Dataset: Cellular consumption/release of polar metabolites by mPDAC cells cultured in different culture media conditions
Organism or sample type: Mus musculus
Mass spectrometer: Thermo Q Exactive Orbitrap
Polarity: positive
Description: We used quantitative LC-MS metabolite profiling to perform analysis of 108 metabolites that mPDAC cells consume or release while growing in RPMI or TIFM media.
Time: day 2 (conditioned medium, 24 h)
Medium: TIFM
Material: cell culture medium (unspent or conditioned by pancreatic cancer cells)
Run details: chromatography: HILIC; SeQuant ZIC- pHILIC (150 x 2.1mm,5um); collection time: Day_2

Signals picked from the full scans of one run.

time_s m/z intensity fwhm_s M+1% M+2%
399 74.222 2.6e5 9 - -
399 75.487 2.4e5 15 - -
399 74.852 2.2e5 25 - -
400 288.192 6.9e5 12 - -
400 376.140 5.4e5 13 - -
400 350.414 5.4e5 14 - -
400 250.890 5.1e5 15 - -
400 464.303 4.8e5 8 - -
400 98.837 4.8e5 9 - -
400 662.498 4.7e5 11 - -
400 95.061 4.6e5 17 - -
400 188.445 4.6e5 19 - -
400 216.328 4.2e5 17 - -
400 119.329 4.1e5 18 - -
400 140.069 4.1e5 18 - -
400 97.533 4.0e5 17 - -
400 99.431 3.9e5 11 - -
400 184.730 3.9e5 17 - -
400 165.626 3.7e5 18 - -
400 93.019 3.6e5 20 - -
400 109.809 3.5e5 23 - -
400 146.713 3.5e5 12 - -
400 168.776 3.4e5 27 - -
400 86.420 3.3e5 19 - -
400 79.115 3.3e5 14 - -
400 260.846 3.2e5 13 - -
400 74.231 3.2e5 9 - -
400 88.810 3.1e5 17 - -
400 94.785 3.0e5 23 - -
401 307.045 6.8e5 12 - -
401 523.458 6.5e5 15 - -
401 321.203 6.1e5 13 - -
401 159.457 5.4e5 13 - -
401 197.556 4.8e5 14 - -
401 176.484 4.8e5 14 - -
401 272.080 4.6e5 14 - -
401 341.052 4.0e5 15 - -
401 85.219 3.9e5 10 - -
401 205.905 3.9e5 11 - -
401 256.781 3.7e5 20 - -
401 437.022 3.7e5 11 - -
401 149.337 3.7e5 17 - -
401 90.043 3.7e5 18 - -
401 829.375 3.4e5 14 - -
401 506.432 3.4e5 8 - -
401 74.234 3.3e5 15 - -
401 78.100 2.8e5 7 - -
401 98.953 2.8e5 11 - -
403 372.152 8.7e5 14 - -
403 553.848 7.1e5 8 - -
403 152.048 6.5e5 18 - -
403 678.793 5.3e5 37 - -
403 245.197 4.7e5 17 - -
403 301.951 4.1e5 21 - -
403 192.272 3.6e5 23 - -
403 173.116 3.5e5 12 - -
403 85.261 3.4e5 24 - -
403 312.401 3.2e5 8 - -
403 541.358 3.0e5 9 - -
403 264.963 3.0e5 28 - -
403 329.141 3.0e5 14 - -
403 260.861 3.0e5 7 - -
404 120.102 7.0e5 45 - -
404 335.047 4.8e5 6 - -
404 221.040 3.5e5 25 - -
404 81.207 2.7e5 8 - -
404 159.089 2.5e5 7 - -
405 336.085 6.0e5 15 - -
405 553.860 4.1e5 8 - -
405 350.420 3.6e5 18 - -
406 151.058 4.3e5 5 - -
406 668.265 2.9e5 11 - -
406 104.427 2.3e5 7 - -
407 418.140 8.8e5 13 - -
407 257.149 3.6e5 17 - -
407 150.040 3.2e5 14 - -
409 134.035 7.2e5 5 - -
409 206.129 2.9e5 5 - -
410 473.179 6.8e5 12 - -
410 422.128 3.7e5 10 - -
410 286.098 3.1e5 14 - -
410 753.798 2.7e5 6 - -
410 102.055 2.4e5 12 - -
410 136.105 1.5e5 10 - -
411 240.143 4.6e5 81 - -
411 477.167 3.4e5 11 - -
411 361.147 3.4e5 12 - -
411 95.342 2.6e5 6 - -
411 287.222 1.3e5 10 - -
411 178.073 1.3e5 14 - -
411 384.581 1.3e5 6 - -
411 188.129 1.2e5 21 - -
412 191.085 4.3e5 14 - -
412 248.150 2.4e5 14 - -
412 74.024 2.0e5 12 - -
412 310.311 1.6e5 49 - -
412 350.414 1.4e5 13 - -
413 135.028 7.8e5 15 - -
413 159.092 4.9e5 7 - -
413 162.077 2.0e5 15 - -
413 173.137 1.5e5 12 - -
413 78.587 1.3e5 5 - -
413 279.160 1.0e5 12 - -
414 151.056 3.7e5 14 - -
414 388.191 3.1e5 12 - -
414 216.135 2.6e5 15 - -
414 187.085 2.5e5 14 - -
414 282.120 2.3e5 15 - -
414 246.125 2.1e5 18 - -
414 150.071 2.1e5 10 - -
414 190.144 1.9e5 13 - -
414 100.112 1.3e5 29 - -
414 270.036 1.0e5 7 - -
414 85.230 7.8e4 7 - -
416 90.092 6.6e5 15 - -
416 313.177 2.1e5 82 - -
416 197.019 1.9e5 10 - -
416 154.073 1.6e5 11 - -
416 134.032 1.3e5 8 - -
416 87.027 1.1e5 13 - -
416 171.138 1.0e5 13 - -
416 798.606 9.2e4 11 - -
416 416.186 7.4e4 11 - -
417 164.092 8.4e5 24 - -
417 146.060 7.0e5 15 15 -
417 144.081 4.3e5 11 - -
417 249.062 3.3e5 14 - -
417 180.160 2.7e5 94 - -
417 227.080 1.6e5 12 - -
417 130.065 1.6e5 13 - -
417 184.731 9.1e4 8 - -
418 159.092 5.8e5 11 - -
418 153.058 3.3e5 15 - -
418 199.108 2.3e5 13 - -
418 342.203 1.6e5 26 - -
418 172.097 1.2e5 13 - -
418 142.066 1.0e5 10 - -
418 179.950 6.6e4 11 - -
418 82.647 5.7e4 8 - -
418 74.540 5.6e4 11 - -
419 118.123 3.8e5 6 - -
419 409.188 2.0e5 12 - -
419 143.073 1.3e5 11 - -
419 394.354 9.3e4 14 - -
419 172.111 7.5e4 30 - -
419 133.074 7.5e4 11 - -
419 98.843 7.4e4 11 - -
420 170.061 2.6e5 14 - -
420 159.518 1.7e5 14 - -
420 239.107 1.6e5 14 - -
420 638.067 1.5e5 11 - -
420 206.095 1.4e5 13 - -
420 553.854 1.3e5 6 - -
420 113.108 1.3e5 14 - -
420 176.129 1.1e5 11 - -
420 117.058 8.9e4 12 - -
420 279.102 7.2e4 15 - -
420 261.105 6.8e4 7 - -
420 586.851 6.0e4 7 - -
420 219.098 6.0e4 10 - -
420 283.166 5.9e4 15 - -
422 146.981 5.1e5 131 - -
422 306.182 1.5e5 12 - -
422 190.078 1.2e5 8 - -
422 680.480 9.0e4 29 - -
422 167.014 7.5e4 8 - -
422 142.117 7.5e4 8 - -
422 150.108 6.9e4 8 - -
423 339.346 4.8e5 74 - -
423 161.066 1.1e5 32 - -
423 271.386 9.9e4 7 - -
423 184.109 7.6e4 53 - -
423 212.150 6.8e4 22 - -
423 452.396 6.2e4 10 - -
423 211.764 5.8e4 11 - -
424 118.083 2.6e5 16 - -
424 119.084 1.4e5 5 - -
424 230.114 9.4e4 20 - -
424 354.338 5.6e4 41 - -
424 212.170 4.9e4 13 - -
424 160.583 4.5e4 6 - -
425 118.123 3.7e5 11 - -
425 149.024 9.7e4 12 - -
425 151.097 8.9e4 53 - -
425 227.140 6.5e4 10 - -
425 668.293 6.2e4 12 - -
426 166.054 1.3e5 38 - -
426 174.014 1.0e5 21 - -
426 189.149 7.6e4 25 - -
426 127.073 4.4e4 8 - -
426 174.128 4.3e4 10 - -
428 155.155 2.0e5 20 - -
428 180.676 5.1e4 5 - -
428 256.175 5.0e4 10 - -
428 192.139 4.9e4 10 - -
428 347.863 4.6e4 8 - -
429 205.085 4.0e5 16 - -
429 334.191 8.4e4 14 - -
429 753.784 7.3e4 18 - -
429 252.145 7.1e4 12 - -
